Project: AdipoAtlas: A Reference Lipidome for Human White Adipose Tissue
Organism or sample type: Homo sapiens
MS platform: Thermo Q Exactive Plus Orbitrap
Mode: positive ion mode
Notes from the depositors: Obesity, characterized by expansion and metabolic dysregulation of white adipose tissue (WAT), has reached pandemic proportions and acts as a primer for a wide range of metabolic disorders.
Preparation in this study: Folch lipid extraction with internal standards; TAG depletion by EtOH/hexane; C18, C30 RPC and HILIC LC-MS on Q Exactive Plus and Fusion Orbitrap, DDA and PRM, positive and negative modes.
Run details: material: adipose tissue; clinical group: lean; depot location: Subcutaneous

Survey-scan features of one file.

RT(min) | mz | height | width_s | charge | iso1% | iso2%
5.74 | 103.132 | 1.2e7 | 3 | - | - | -
5.76 | 215.089 | 1.9e6 | 3 | - | - | -
5.77 | 217.089 | 1.6e6 | 379 | - | - | -
5.79 | 214.084 | 2.0e6 | 11 | - | - | -
5.81 | 103.956 | 3.0e6 | 5 | - | - | -
5.84 | 103.132 | 1.3e7 | 5 | - | - | -
5.87 | 199.189 | 1.9e6 | 2 | - | - | -
5.87 | 103.956 | 2.8e6 | 2 | - | - | -
5.89 | 100.076 | 3.8e6 | 8 | - | - | -
5.89 | 226.952 | 2.8e6 | 13 | - | - | -
5.92 | 158.027 | 2.2e7 | 9 | - | - | -
5.92 | 144.982 | 1.2e7 | 20 | - | - | -
5.92 | 141.000 | 6.8e6 | 12 | - | - | -
5.92 | 103.956 | 3.0e6 | 4 | - | - | -
5.92 | 118.087 | 2.8e6 | 22 | - | - | -
5.92 | 214.084 | 2.0e6 | 8 | - | - | -
5.93 | 100.076 | 3.8e6 | 3 | - | - | -
5.95 | 158.027 | 2.2e7 | 6 | 1 | 7 | -
5.99 | 141.000 | 6.9e6 | 4 | - | - | -
5.99 | 199.189 | 1.9e6 | 5 | 1 | 5 | -
6.04 | 214.084 | 2.1e6 | 9 | - | - | -
6.05 | 103.132 | 1.3e7 | 15 | - | - | -
6.05 | 149.023 | 2.0e6 | 6 | - | - | -
6.06 | 158.027 | 2.2e7 | 4 | 1 | 7 | -
6.07 | 118.087 | 2.7e6 | 7 | - | - | -
6.08 | 385.346 | 4.9e6 | 9 | 1 | 31 | 5
6.10 | 149.023 | 1.8e6 | 3 | - | - | -
6.11 | 158.027 | 2.0e7 | 4 | 1 | 0 | -
6.12 | 103.132 | 1.2e7 | 2 | - | - | -
6.12 | 199.189 | 1.9e6 | 6 | - | - | -
6.13 | 103.956 | 2.7e6 | 4 | - | - | -
6.15 | 141.000 | 6.5e6 | 5 | - | - | -
6.17 | 215.089 | 2.0e6 | 19 | - | - | -
6.17 | 214.085 | 1.9e6 | 11 | - | - | -
6.18 | 100.076 | 3.9e6 | 19 | - | - | -
6.19 | 149.023 | 2.1e6 | 4 | - | - | -
6.19 | 141.000 | 6.4e6 | 3 | - | - | -
6.21 | 118.087 | 2.9e6 | 4 | - | - | -
6.22 | 103.132 | 1.3e7 | 10 | - | - | -
6.25 | 144.982 | 1.0e7 | 10 | - | - | -
6.25 | 103.956 | 2.8e6 | 7 | 1 | 4 | 40
6.25 | 158.027 | 2.1e7 | 6 | - | - | -
6.29 | 149.023 | 2.2e6 | 5 | - | - | -
6.30 | 118.087 | 2.8e6 | 19 | - | - | -
6.31 | 214.084 | 1.9e6 | 12 | - | - | -
6.31 | 214.084 | 2.1e6 | 13 | - | - | -
6.32 | 141.000 | 6.8e6 | 10 | - | - | -
6.34 | 103.956 | 2.6e6 | 5 | - | - | -
6.34 | 149.023 | 2.2e6 | 13 | - | - | -
6.35 | 158.027 | 2.2e7 | 6 | - | - | -
6.35 | 226.952 | 3.3e6 | 153 | - | - | -
6.36 | 216.085 | 1.2e7 | 24 | - | - | -
6.38 | 144.982 | 1.0e7 | 3 | - | - | -
6.38 | 215.089 | 2.0e6 | 11 | - | - | -
6.42 | 216.085 | 1.3e7 | 3 | - | - | -
6.42 | 103.132 | 1.2e7 | 6 | - | - | -
6.42 | 103.956 | 2.5e6 | 5 | - | - | -
6.44 | 144.982 | 9.9e6 | 5 | - | - | -
6.45 | 103.132 | 1.2e7 | 2 | - | - | -
6.50 | 141.000 | 6.9e6 | 10 | - | - | -
6.51 | 1194.818 | 4.3e6 | 7 | 1 | 87 | 36
6.52 | 158.027 | 2.2e7 | 5 | - | - | -
6.52 | 214.085 | 1.7e6 | 9 | - | - | -
6.53 | 103.956 | 2.6e6 | 7 | - | - | -
6.53 | 1215.748 | 2.4e6 | 7 | 1 | 85 | 35
6.54 | 149.023 | 2.2e6 | 3 | - | - | -
6.57 | 216.086 | 1.2e7 | 11 | - | - | -
6.57 | 103.956 | 2.7e6 | 4 | - | - | -
6.58 | 214.084 | 2.2e6 | 22 | - | - | -
6.59 | 199.189 | 1.9e6 | 32 | - | - | -
6.60 | 118.087 | 2.6e6 | 9 | - | - | -
6.65 | 216.085 | 1.3e7 | 10 | - | - | -
6.68 | 149.023 | 2.3e6 | 10 | - | - | -
6.69 | 144.982 | 1.0e7 | 9 | - | - | -
6.69 | 103.956 | 2.6e6 | 5 | 1 | 4 | -
6.69 | 214.085 | 2.0e6 | 12 | - | - | -
6.70 | 158.027 | 2.3e7 | 9 | - | - | -
6.70 | 141.000 | 7.4e6 | 6 | - | - | -
6.70 | 430.381 | 3.1e6 | 10 | 1 | 26 | 4
6.70 | 429.373 | 1.8e6 | 12 | - | - | -
6.70 | 468.337 | 1.7e6 | 10 | - | - | -
6.71 | 452.363 | 2.2e6 | 12 | - | - | -
6.72 | 103.132 | 1.3e7 | 5 | - | - | -
6.75 | 158.027 | 2.3e7 | 3 | 1 | 8 | -
6.75 | 103.132 | 1.3e7 | 2 | - | - | -
6.75 | 103.956 | 2.7e6 | 6 | - | - | -
6.75 | 149.023 | 2.1e6 | 2 | - | - | -
6.76 | 118.087 | 2.6e6 | 4 | - | - | -
6.77 | 149.023 | 2.3e6 | 7 | - | - | -
6.77 | 118.065 | 1.7e6 | 16 | - | - | -
6.81 | 118.087 | 2.7e6 | 20 | - | - | -
6.85 | 141.000 | 7.1e6 | 12 | - | - | -
6.86 | 158.027 | 2.2e7 | 7 | 1 | 7 | -
6.87 | 149.023 | 2.2e6 | 5 | - | - | -
6.89 | 158.027 | 2.3e7 | 4 | 1 | 6 | -
6.89 | 216.085 | 1.3e7 | 6 | - | - | -
6.89 | 103.132 | 1.2e7 | 3 | - | - | -
6.94 | 758.569 | 2.4e6 | 24 | 1 | 43 | 16
6.95 | 158.027 | 2.4e7 | 3 | 1 | 6 | 5
6.95 | 216.085 | 1.2e7 | 21 | - | - | -
6.95 | 141.000 | 7.2e6 | 4 | - | - | -
6.95 | 214.084 | 2.0e6 | 10 | - | - | -
6.96 | 146.980 | 4.6e6 | 3 | - | - | -
6.96 | 199.189 | 1.8e6 | 3 | - | - | -
6.98 | 144.982 | 1.0e7 | 16 | - | - | -
7.00 | 146.980 | 4.6e6 | 4 | - | - | -
7.00 | 103.956 | 2.8e6 | 18 | - | - | -
7.02 | 149.023 | 2.2e6 | 4 | - | - | -
7.03 | 141.000 | 7.3e6 | 12 | - | - | -
7.04 | 158.027 | 2.2e7 | 5 | - | - | -
7.08 | 146.980 | 4.3e6 | 4 | - | - | -
7.08 | 722.502 | 1.8e6 | 10 | - | - | -
7.08 | 663.454 | 3.2e7 | 9 | 1 | 46 | 11
7.08 | 701.409 | 8.1e6 | 11 | 1 | 46 | -
7.09 | 680.480 | 6.8e6 | 9 | 1 | 47 | 11
7.09 | 215.089 | 2.1e6 | 53 | - | - | -
7.10 | 685.435 | 9.9e6 | 10 | 1 | 47 | 11
7.10 | 708.511 | 3.0e6 | 10 | 1 | 48 | -
7.10 | 214.084 | 2.1e6 | 9 | - | - | -
7.16 | 146.980 | 4.4e6 | 5 | - | - | -
7.17 | 199.189 | 1.8e6 | 28 | - | - | -
7.21 | 100.076 | 4.0e6 | 15 | - | - | -
7.22 | 103.956 | 2.7e6 | 10 | - | - | -
7.22 | 149.023 | 2.2e6 | 5 | - | - | -
7.23 | 214.085 | 2.0e6 | 13 | - | - | -
7.26 | 141.000 | 6.5e6 | 2 | - | - | -
7.28 | 214.085 | 2.0e6 | 11 | - | - | -
7.29 | 149.023 | 2.2e6 | 3 | - | - | -
7.31 | 103.132 | 1.3e7 | 8 | - | - | -
7.31 | 144.982 | 1.1e7 | 9 | - | - | -
7.33 | 118.087 | 2.8e6 | 26 | - | - | -
7.34 | 158.027 | 2.3e7 | 20 | - | - | -
7.35 | 216.085 | 1.2e7 | 17 | - | - | -
7.35 | 103.956 | 2.7e6 | 9 | - | - | -
7.36 | 141.000 | 7.1e6 | 11 | - | - | -
7.40 | 149.023 | 2.2e6 | 4 | - | - | -
7.41 | 103.132 | 1.2e7 | 6 | - | - | -
7.41 | 214.084 | 2.0e6 | 13 | - | - | -
7.43 | 214.095 | 2.1e6 | 63 | - | - | -
7.44 | 144.982 | 1.0e7 | 4 | - | - | -
7.46 | 103.956 | 2.8e6 | 3 | - | - | -
7.46 | 149.023 | 2.1e6 | 3 | - | - | -
7.46 | 100.076 | 4.1e6 | 46 | - | - | -
7.47 | 144.982 | 1.0e7 | 6 | - | - | -
7.50 | 214.084 | 2.0e6 | 10 | - | - | -
7.51 | 103.132 | 1.3e7 | 4 | - | - | -
7.51 | 146.980 | 4.9e6 | 27 | - | - | -
7.51 | 149.023 | 2.5e6 | 3 | - | - | -
7.53 | 199.189 | 1.9e6 | 3 | - | - | -
7.55 | 149.023 | 2.5e6 | 6 | - | - | -
7.60 | 216.085 | 1.3e7 | 30 | - | - | -
7.61 | 199.189 | 1.9e6 | 10 | - | - | -
7.63 | 144.982 | 1.1e7 | 5 | - | - | -
7.63 | 214.085 | 1.9e6 | 12 | - | - | -
7.66 | 212.074 | 1.9e6 | 338 | - | - | -
7.70 | 141.000 | 6.7e6 | 6 | - | - | -
7.71 | 760.585 | 2.6e6 | 30 | - | - | -
7.72 | 149.023 | 2.3e6 | 15 | - | - | -
7.72 | 144.982 | 1.0e7 | 12 | - | - | -
7.72 | 146.980 | 4.9e6 | 18 | - | - | -
7.75 | 214.084 | 2.1e6 | 11 | - | - | -
7.78 | 158.027 | 2.3e7 | 11 | 1 | 7 | 5
7.78 | 141.000 | 7.0e6 | 16 | - | - | -
7.82 | 199.189 | 2.0e6 | 8 | - | - | -
7.85 | 158.027 | 2.1e7 | 5 | - | - | -
7.85 | 214.084 | 1.8e6 | 7 | - | - | -
7.91 | 214.084 | 2.0e6 | 6 | - | - | -
7.93 | 159.011 | 1.8e6 | 164 | - | - | -
7.95 | 146.980 | 4.8e6 | 4 | - | - | -
7.98 | 103.956 | 2.7e6 | 4 | 1 | 3 | -
8.00 | 214.095 | 2.2e6 | 38 | - | - | -
8.01 | 590.484 | 1.8e6 | 11 | 1 | 19 | -
8.02 | 214.084 | 2.1e6 | 18 | - | - | -
8.03 | 146.980 | 4.9e6 | 11 | - | - | -
8.03 | 149.023 | 2.4e6 | 18 | - | - | -
8.04 | 103.132 | 1.2e7 | 4 | - | - | -
8.04 | 144.982 | 1.0e7 | 11 | - | - | -
8.04 | 589.480 | 4.7e6 | 12 | - | - | -
8.04 | 605.454 | 2.7e6 | 12 | 1 | 41 | 8
8.04 | 584.525 | 1.7e6 | 12 | - | - | -
8.09 | 144.982 | 9.6e6 | 3 | - | - | -
8.10 | 141.000 | 7.1e6 | 5 | - | - | -
8.10 | 215.089 | 2.2e6 | 140 | - | - | -
8.10 | 199.189 | 1.7e6 | 3 | - | - | -
8.10 | 159.030 | 1.7e6 | 13 | - | - | -
8.14 | 118.087 | 2.6e6 | 5 | - | - | -
8.16 | 216.085 | 1.2e7 | 30 | - | - | -
8.18 | 103.132 | 1.3e7 | 8 | - | - | -
8.19 | 149.023 | 2.3e6 | 10 | - | - | -
8.21 | 144.982 | 1.0e7 | 11 | - | - | -
8.22 | 146.980 | 5.0e6 | 5 | - | - | -
8.22 | 214.084 | 1.9e6 | 9 | - | - | -
8.23 | 103.956 | 2.9e6 | 14 | - | - | -
8.23 | 214.095 | 2.1e6 | 60 | 1 | 10 | -
8.28 | 100.076 | 4.0e6 | 17 | - | - | -
8.29 | 158.027 | 2.1e7 | 5 | - | - | -
8.31 | 118.087 | 2.8e6 | 17 | - | - | -
8.31 | 610.541 | 2.5e6 | 18 | 1 | 44 | -
8.32 | 146.980 | 4.5e6 | 5 | - | - | -
8.32 | 631.470 | 3.8e6 | 18 | 1 | 37 | 8
8.33 | 144.982 | 1.0e7 | 4 | - | - | -
8.33 | 615.496 | 5.4e6 | 18 | 1 | 42 | 9
8.34 | 141.000 | 6.7e6 | 4 | - | - | -
8.36 | 158.027 | 2.2e7 | 3 | - | - | -
8.40 | 158.027 | 2.2e7 | 3 | 1 | 7 | -
8.40 | 141.000 | 7.1e6 | 6 | - | - | -
8.40 | 149.023 | 2.3e6 | 6 | - | - | -
8.42 | 641.512 | 3.5e6 | 12 | 1 | 42 | -
8.43 | 158.027 | 2.1e7 | 5 | - | - | -
8.43 | 103.956 | 2.7e6 | 10 | - | - | -
8.44 | 657.485 | 2.6e6 | 11 | - | - | -
8.46 | 149.023 | 2.4e6 | 3 | - | - | -
8.47 | 214.084 | 2.0e6 | 17 | - | - | -
8.48 | 141.000 | 7.0e6 | 3 | - | - | -
8.53 | 158.027 | 2.1e7 | 3 | - | - | -
8.54 | 144.982 | 1.1e7 | 5 | - | - | -
8.56 | 158.027 | 2.2e7 | 4 | - | - | -
8.56 | 103.956 | 2.8e6 | 5 | - | - | -
8.57 | 146.980 | 4.9e6 | 20 | - | - | -
8.58 | 144.982 | 1.1e7 | 5 | - | - | -
8.61 | 103.956 | 2.6e6 | 2 | - | - | -
8.61 | 214.084 | 2.1e6 | 16 | - | - | -
8.62 | 216.085 | 1.2e7 | 17 | - | - | -
8.62 | 144.982 | 1.1e7 | 7 | - | - | -
8.62 | 141.000 | 7.3e6 | 8 | - | - | -
8.63 | 149.023 | 2.4e6 | 9 | - | - | -
8.64 | 198.185 | 1.4e7 | 285 | - | - | -
8.67 | 158.027 | 2.1e7 | 5 | - | - | -
8.68 | 118.087 | 2.8e6 | 24 | - | - | -
8.68 | 226.951 | 2.8e6 | 18 | - | - | -
8.71 | 141.000 | 6.6e6 | 6 | - | - | -
8.71 | 149.023 | 2.1e6 | 2 | - | - | -
8.72 | 100.076 | 3.9e6 | 23 | - | - | -
8.73 | 103.132 | 1.2e7 | 4 | - | - | -
8.74 | 158.027 | 2.2e7 | 4 | - | - | -
8.74 | 103.956 | 2.8e6 | 12 | - | - | -
8.74 | 103.132 | 1.2e7 | 3 | - | - | -
8.74 | 214.084 | 1.9e6 | 7 | - | - | -
8.75 | 149.023 | 2.2e6 | 6 | - | - | -
8.80 | 158.027 | 2.2e7 | 3 | 1 | 7 | 1
8.80 | 141.000 | 6.7e6 | 4 | - | - | -
8.82 | 146.980 | 4.7e6 | 5 | - | - | -
8.83 | 103.132 | 1.2e7 | 4 | - | - | -
8.84 | 199.189 | 1.8e6 | 4 | - | - | -
8.86 | 149.023 | 2.3e6 | 7 | - | - | -
8.87 | 158.027 | 2.2e7 | 4 | - | - | -
8.87 | 216.085 | 1.2e7 | 5 | - | - | -
8.91 | 103.956 | 2.5e6 | 3 | - | - | -
8.92 | 144.982 | 1.1e7 | 13 | - | - | -
8.96 | 100.076 | 3.9e6 | 8 | - | - | -
8.99 | 103.132 | 1.2e7 | 5 | - | - | -
9.00 | 158.027 | 2.3e7 | 7 | - | - | -
9.00 | 216.085 | 1.2e7 | 8 | - | - | -
9.00 | 144.982 | 1.0e7 | 15 | - | - | -
9.00 | 214.084 | 2.1e6 | 16 | - | - | -
9.04 | 216.085 | 1.3e7 | 11 | - | - | -
9.04 | 103.132 | 1.2e7 | 3 | - | - | -
9.04 | 141.000 | 7.1e6 | 13 | - | - | -
9.05 | 103.956 | 2.7e6 | 9 | - | - | -
9.06 | 214.084 | 2.0e6 | 4 | - | - | -
9.08 | 103.132 | 1.2e7 | 3 | - | - | -
9.08 | 149.023 | 2.3e6 | 9 | - | - | -
9.11 | 158.027 | 2.2e7 | 3 | - | - | -
9.11 | 103.132 | 1.1e7 | 3 | - | - | -
9.11 | 103.956 | 2.4e6 | 3 | 1 | 4 | -
9.11 | 214.085 | 1.9e6 | 7 | - | - | -
9.12 | 149.023 | 2.3e6 | 2 | - | - | -
9.13 | 103.956 | 2.3e6 | 2 | - | - | -
9.17 | 607.470 | 1.7e6 | 13 | - | - | -
9.18 | 118.087 | 2.7e6 | 15 | - | - | -
9.19 | 591.496 | 2.9e6 | 13 | 1 | 37 | -
9.19 | 125.986 | 1.6e6 | 18 | - | - | -
9.20 | 141.000 | 7.3e6 | 10 | - | - | -
9.20 | 149.023 | 2.5e6 | 6 | - | - | -
9.21 | 158.027 | 2.3e7 | 2 | - | - | -
9.22 | 100.076 | 3.9e6 | 23 | - | - | -
9.22 | 226.952 | 2.7e6 | 13 | - | - | -
9.23 | 216.085 | 1.3e7 | 5 | - | - | -
9.24 | 214.084 | 2.0e6 | 19 | - | - | -
9.29 | 141.000 | 7.0e6 | 7 | - | - | -
9.29 | 634.489 | 2.5e6 | 13 | 1 | 17 | 8
9.31 | 617.512 | 1.2e7 | 13 | 1 | 41 | 9
9.31 | 612.556 | 6.2e6 | 11 | 1 | 40 | 10
9.32 | 158.027 | 2.2e7 | 7 | - | - | -
9.32 | 633.486 | 6.5e6 | 13 | - | - | -
9.32 | 103.956 | 2.9e6 | 6 | - | - | -
9.35 | 103.132 | 1.2e7 | 2 | - | - | -
9.36 | 149.023 | 2.2e6 | 5 | - | - | -
9.36 | 199.189 | 1.6e6 | 4 | 1 | 7 | -
9.38 | 216.086 | 1.2e7 | 9 | - | - | -
9.38 | 141.000 | 6.5e6 | 4 | - | - | -
9.40 | 158.027 | 1.9e7 | 3 | - | - | -
9.40 | 103.956 | 2.6e6 | 3 | - | - | -
9.42 | 103.132 | 1.3e7 | 16 | - | - | -
9.42 | 646.537 | 4.4e6 | 12 | 1 | 42 | 8
9.42 | 659.501 | 3.6e6 | 13 | - | - | -
9.42 | 149.023 | 2.4e6 | 4 | - | - | -
9.43 | 643.527 | 6.6e6 | 14 | 1 | 44 | 14
9.43 | 638.572 | 4.0e6 | 12 | 1 | 40 | -
9.43 | 641.582 | 2.5e6 | 12 | 1 | 38 | 9
9.44 | 226.952 | 2.8e6 | 5 | - | - | -
9.44 | 662.511 | 2.5e6 | 11 | 1 | 37 | 7
9.44 | 103.956 | 2.5e6 | 3 | - | - | -
9.46 | 214.084 | 2.0e6 | 9 | - | - | -
9.47 | 158.027 | 2.2e7 | 7 | 1 | 7 | 5
9.47 | 141.000 | 7.0e6 | 5 | - | - | -
9.54 | 149.023 | 2.3e6 | 7 | - | - | -
9.55 | 548.504 | 1.3e7 | 26 | - | - | -
9.55 | 100.076 | 3.9e6 | 10 | - | - | -
9.55 | 553.459 | 2.2e6 | 27 | 1 | 44 | 11
9.55 | 214.084 | 2.1e6 | 8 | - | - | -
9.56 | 475.415 | 1.8e6 | 19 | 1 | 34 | 9
9.57 | 570.437 | 3.0e6 | 28 | - | - | -
9.57 | 103.956 | 2.5e6 | 3 | - | - | -
9.57 | 158.027 | 2.1e7 | 6 | - | - | -
9.57 | 216.086 | 1.2e7 | 10 | - | - | -
9.57 | 141.001 | 6.9e6 | 3 | - | - | -
9.57 | 549.507 | 5.2e6 | 27 | - | - | -
9.58 | 144.982 | 1.1e7 | 22 | - | - | -
9.60 | 144.982 | 8.9e6 | 3 | - | - | -
9.60 | 569.433 | 7.9e6 | 28 | - | - | -
9.60 | 103.956 | 2.6e6 | 5 | - | - | -
9.61 | 103.132 | 1.2e7 | 3 | - | - | -
9.61 | 100.076 | 3.9e6 | 21 | - | - | -
9.65 | 214.085 | 1.7e6 | 12 | - | - | -
9.68 | 216.085 | 1.3e7 | 20 | - | - | -
9.68 | 149.023 | 2.4e6 | 7 | - | - | -
9.69 | 158.027 | 2.3e7 | 3 | - | - | -
9.69 | 141.000 | 7.0e6 | 4 | - | - | -
9.69 | 103.956 | 3.1e6 | 3 | - | - | -
9.72 | 214.084 | 2.1e6 | 11 | - | - | -
9.73 | 149.023 | 2.3e6 | 3 | - | - | -
9.74 | 141.000 | 6.7e6 | 6 | 1 | 9 | -
9.75 | 226.952 | 2.8e6 | 10 | - | - | -
9.81 | 158.027 | 2.3e7 | 7 | 1 | 7 | 5
9.81 | 103.132 | 1.2e7 | 2 | - | - | -
9.81 | 103.956 | 2.8e6 | 15 | - | - | -
9.84 | 141.000 | 6.6e6 | 3 | - | - | -
9.84 | 214.085 | 1.9e6 | 11 | - | - | -
9.86 | 103.132 | 1.2e7 | 9 | - | - | -
9.88 | 144.982 | 1.1e7 | 7 | - | - | -
9.89 | 199.189 | 1.9e6 | 11 | - | - | -
9.89 | 212.074 | 1.8e6 | 117 | - | - | -
9.91 | 214.084 | 2.0e6 | 11 | - | - | -
9.92 | 158.027 | 2.3e7 | 3 | - | - | -
9.94 | 141.000 | 6.5e6 | 3 | - | - | -
9.94 | 118.087 | 2.7e6 | 36 | - | - | -
9.96 | 199.189 | 2.1e6 | 16 | 1 | 9 | -
9.98 | 100.076 | 3.8e6 | 4 | - | - | -
10.01 | 144.982 | 1.1e7 | 7 | - | - | -
10.01 | 146.980 | 5.0e6 | 112 | - | - | -
10.01 | 149.023 | 2.4e6 | 6 | - | - | -
10.04 | 158.027 | 2.2e7 | 6 | - | - | -
10.05 | 216.085 | 1.2e7 | 8 | - | - | -
10.05 | 214.085 | 1.9e6 | 3 | - | - | -
10.06 | 149.023 | 2.4e6 | 3 | - | - | -
10.09 | 226.952 | 3.0e6 | 14 | - | - | -
10.10 | 216.085 | 1.2e7 | 3 | - | - | -
10.12 | 103.132 | 1.2e7 | 4 | - | - | -
10.12 | 149.023 | 2.3e6 | 3 | - | - | -
10.14 | 158.027 | 2.5e7 | 3 | 1 | 7 | -
10.15 | 216.085 | 1.3e7 | 14 | - | - | -
10.15 | 149.023 | 2.4e6 | 6 | - | - | -
10.15 | 214.084 | 2.0e6 | 7 | - | - | -
10.15 | 118.087 | 2.5e6 | 6 | - | - | -
10.16 | 149.023 | 2.2e6 | 2 | - | - | -
10.17 | 158.027 | 2.1e7 | 2 | - | - | -
10.20 | 158.027 | 2.1e7 | 4 | - | - | -
10.20 | 103.956 | 2.8e6 | 6 | - | - | -
10.20 | 118.087 | 2.6e6 | 5 | - | - | -
10.21 | 144.982 | 1.1e7 | 11 | - | - | -
10.21 | 214.085 | 1.9e6 | 11 | - | - | -
10.22 | 159.011 | 1.7e6 | 58 | - | - | -
10.23 | 103.956 | 2.5e6 | 3 | - | - | -
10.23 | 149.023 | 2.2e6 | 2 | - | - | -
10.26 | 214.084 | 2.1e6 | 8 | - | - | -
10.29 | 149.023 | 2.3e6 | 5 | - | - | -
10.30 | 158.027 | 2.2e7 | 3 | - | - | -
10.30 | 103.956 | 2.6e6 | 5 | - | - | -
10.31 | 144.982 | 1.0e7 | 5 | - | - | -
10.33 | 158.027 | 2.2e7 | 2 | - | - | -
10.34 | 103.132 | 1.1e7 | 3 | - | - | -
10.34 | 149.023 | 2.2e6 | 3 | - | - | -
10.35 | 103.956 | 2.7e6 | 11 | 1 | 3 | -
10.37 | 149.023 | 2.5e6 | 3 | - | - | -
10.40 | 158.027 | 2.2e7 | 2 | - | - | -
10.40 | 214.084 | 2.1e6 | 9 | - | - | -
10.40 | 144.982 | 1.1e7 | 2 | - | - | -
10.41 | 217.089 | 1.7e6 | 37 | - | - | -
10.43 | 214.085 | 1.8e6 | 6 | - | - | -
10.44 | 158.027 | 2.2e7 | 4 | - | - | -
10.44 | 214.084 | 2.1e6 | 17 | - | - | -
10.46 | 149.023 | 2.5e6 | 10 | - | - | -
10.47 | 103.132 | 1.2e7 | 6 | - | - | -
10.48 | 125.986 | 1.7e6 | 20 | - | - | -
10.50 | 216.085 | 1.3e7 | 52 | - | - | -
10.50 | 141.000 | 7.3e6 | 25 | - | - | -
10.51 | 214.095 | 2.2e6 | 272 | - | - | -
10.52 | 158.027 | 2.3e7 | 9 | - | - | -
10.53 | 215.089 | 2.1e6 | 55 | - | - | -
